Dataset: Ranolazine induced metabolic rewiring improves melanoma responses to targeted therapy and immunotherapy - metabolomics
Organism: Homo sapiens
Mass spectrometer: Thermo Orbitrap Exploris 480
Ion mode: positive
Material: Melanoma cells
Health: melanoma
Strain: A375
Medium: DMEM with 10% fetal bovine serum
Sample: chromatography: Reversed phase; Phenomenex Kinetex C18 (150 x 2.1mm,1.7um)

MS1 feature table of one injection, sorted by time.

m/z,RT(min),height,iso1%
72.028,0.59,2.8e5,-
85.045,0.59,1.8e5,-
103.552,0.59,1.7e5,-
141.051,0.59,1.6e5,-
146.030,0.59,1.2e5,-
75.032,0.59,1.1e5,-
255.939,0.59,1.1e5,-
267.013,0.59,1.0e5,-
227.944,0.59,9.7e4,-
244.947,0.59,8.7e4,-
109.561,0.59,8.6e4,-
71.531,0.59,8.5e4,-
127.075,0.59,6.7e4,-
90.544,0.59,6.6e4,-
92.541,0.59,5.5e4,-
179.990,0.59,5.2e4,-
224.990,0.59,4.8e4,-
90.045,0.60,5.8e4,-
147.113,0.60,3.9e5,-
158.962,0.61,3.2e5,-
318.937,0.61,2.3e5,-
304.894,0.61,2.5e5,-
372.882,0.61,1.5e5,-
440.869,0.61,1.3e5,-
590.887,0.61,1.2e5,-
177.996,0.61,1.2e5,-
680.869,0.62,1.0e6,22
748.856,0.62,7.9e5,22
146.165,0.62,6.9e5,-
759.854,0.62,5.9e5,39
884.831,0.62,4.2e5,27
861.835,0.62,4.0e5,36
140.068,0.62,3.4e5,-
156.077,0.62,3.0e5,-
801.835,0.62,2.9e5,-
952.819,0.62,2.6e5,-
726.362,0.62,2.4e5,100
135.003,0.62,2.4e5,-
760.355,0.62,2.3e5,101
72.081,0.62,2.1e5,-
658.374,0.62,1.9e5,81
692.367,0.62,1.9e5,-
862.335,0.62,1.7e5,85
589.885,0.62,1.6e5,-
178.059,0.62,1.4e5,-
964.318,0.62,1.3e5,-
181.103,0.62,1.2e5,-
696.844,0.62,1.2e5,-
764.832,0.62,9.7e4,-
229.141,0.62,6.0e4,-
725.860,0.62,7.1e5,34
691.866,0.62,6.7e5,-
657.873,0.62,6.3e5,25
793.847,0.62,5.6e5,39
816.844,0.62,5.5e5,32
827.841,0.62,4.7e5,35
895.829,0.62,3.9e5,-
929.822,0.62,3.6e5,27
623.879,0.62,3.5e5,-
383.204,0.62,3.3e5,-
567.390,0.62,2.6e5,-
699.854,0.62,2.6e5,-
963.816,0.62,2.5e5,-
767.841,0.62,2.4e5,-
193.131,0.62,2.2e5,-
156.042,0.62,2.1e5,-
195.099,0.62,2.1e5,-
665.860,0.62,1.9e5,-
270.978,0.62,1.9e5,-
896.330,0.62,1.8e5,-
828.342,0.62,1.8e5,93
222.147,0.62,1.6e5,-
930.323,0.62,1.6e5,62
278.245,0.62,1.5e5,-
628.857,0.62,1.5e5,-
217.105,0.62,1.2e5,-
492.882,0.62,1.1e5,-
218.186,0.62,1.1e5,-
832.820,0.62,9.4e4,-
192.099,0.62,8.2e4,-
154.047,0.62,7.8e4,-
165.063,0.62,7.1e4,-
802.335,0.62,6.7e4,-
873.334,0.62,8.6e5,62
227.408,0.62,6.5e5,-
106.951,0.62,4.9e5,-
208.131,0.62,4.1e5,-
881.320,0.62,3.7e5,98
949.308,0.62,3.0e5,-
794.348,0.62,2.4e5,91
210.089,0.62,2.3e5,-
733.848,0.62,2.2e5,63
609.371,0.62,1.9e5,78
869.821,0.62,1.8e5,-
381.298,0.62,1.7e5,-
652.849,0.62,1.7e5,-
195.063,0.62,1.5e5,-
169.095,0.62,1.4e5,-
288.922,0.62,1.3e5,-
327.051,0.62,1.3e5,-
200.081,0.62,9.2e4,-
208.094,0.62,8.1e4,-
78.096,0.63,9.8e5,-
608.869,0.63,9.0e5,16
601.384,0.63,7.9e5,41
85.651,0.63,7.7e5,-
922.800,0.63,7.2e5,-
948.807,0.63,7.0e5,-
907.327,0.63,6.8e5,134
779.340,0.63,6.4e5,-
941.321,0.63,6.4e5,-
745.346,0.63,5.8e5,90
813.333,0.63,5.8e5,66
677.358,0.63,5.7e5,57
711.352,0.63,5.5e5,63
93.205,0.63,5.4e5,-
820.819,0.63,5.3e5,-
752.831,0.63,5.1e5,-
847.327,0.63,4.7e5,93
915.315,0.63,4.5e5,59
74.319,0.63,3.7e5,-
100.759,0.63,3.0e5,-
81.874,0.63,2.7e5,-
643.365,0.63,2.7e5,117
574.876,0.63,2.6e5,-
89.428,0.63,2.2e5,-
181.083,0.63,2.0e5,-
185.115,0.63,1.9e5,-
305.245,0.63,1.9e5,-
66.765,0.63,1.9e5,-
532.895,0.63,1.8e5,-
210.110,0.63,1.7e5,-
78.984,0.63,1.1e5,-
90.732,0.63,1.0e5,-
175.119,0.63,9.6e5,-
441.189,0.63,9.1e5,22
684.844,0.63,4.6e5,-
166.084,0.63,3.9e5,-
304.261,0.63,3.6e5,-
353.266,0.63,3.4e5,-
197.101,0.63,2.5e5,-
394.874,0.63,1.8e5,-
320.256,0.63,1.7e5,-
616.856,0.63,1.7e5,-
152.068,0.63,1.6e5,-
182.115,0.63,1.3e5,-
244.924,0.64,8.3e5,-
248.891,0.64,7.5e5,-
227.410,0.64,5.9e5,-
765.836,0.64,5.7e5,-
186.912,0.64,4.7e5,-
181.095,0.64,4.3e5,-
576.846,0.64,2.1e5,-
293.209,0.64,1.9e5,-
189.160,0.64,1.7e5,-
122.925,0.64,1.6e5,-
122.058,0.64,1.6e5,-
185.042,0.64,1.5e5,-
167.079,0.64,2.0e5,-
274.043,0.65,8.0e5,-
150.932,0.65,5.5e5,-
246.868,0.65,3.8e5,-
188.176,0.65,2.3e5,-
302.829,0.65,8.8e5,-
224.865,0.65,8.6e5,-
210.888,0.65,8.0e5,-
304.826,0.65,6.7e5,-
285.996,0.65,6.2e5,-
222.029,0.65,4.0e5,-
112.896,0.65,3.2e5,-
287.993,0.65,2.3e5,-
238.045,0.65,1.7e5,-
376.732,0.66,1.0e6,-
548.611,0.66,9.9e5,-
265.112,0.66,9.4e5,-
238.863,0.66,9.2e5,-
492.649,0.66,9.2e5,-
388.712,0.66,8.5e5,-
606.570,0.66,8.5e5,-
400.759,0.66,8.4e5,-
296.821,0.66,8.0e5,-
574.635,0.66,7.7e5,-
270.798,0.66,7.7e5,-
318.774,0.66,7.3e5,-
330.753,0.66,7.3e5,-
550.608,0.66,7.2e5,-
390.709,0.66,7.0e5,-
572.638,0.66,7.0e5,-
446.671,0.66,7.0e5,-
448.668,0.66,6.9e5,-
264.014,0.66,6.5e5,-
342.800,0.66,6.5e5,-
632.593,0.66,6.3e5,-
376.780,0.66,6.0e5,-
260.815,0.66,5.9e5,-
318.821,0.66,5.7e5,-
512.682,0.66,5.7e5,-
414.736,0.66,5.5e5,-
374.783,0.66,5.5e5,-
354.780,0.66,5.5e5,-
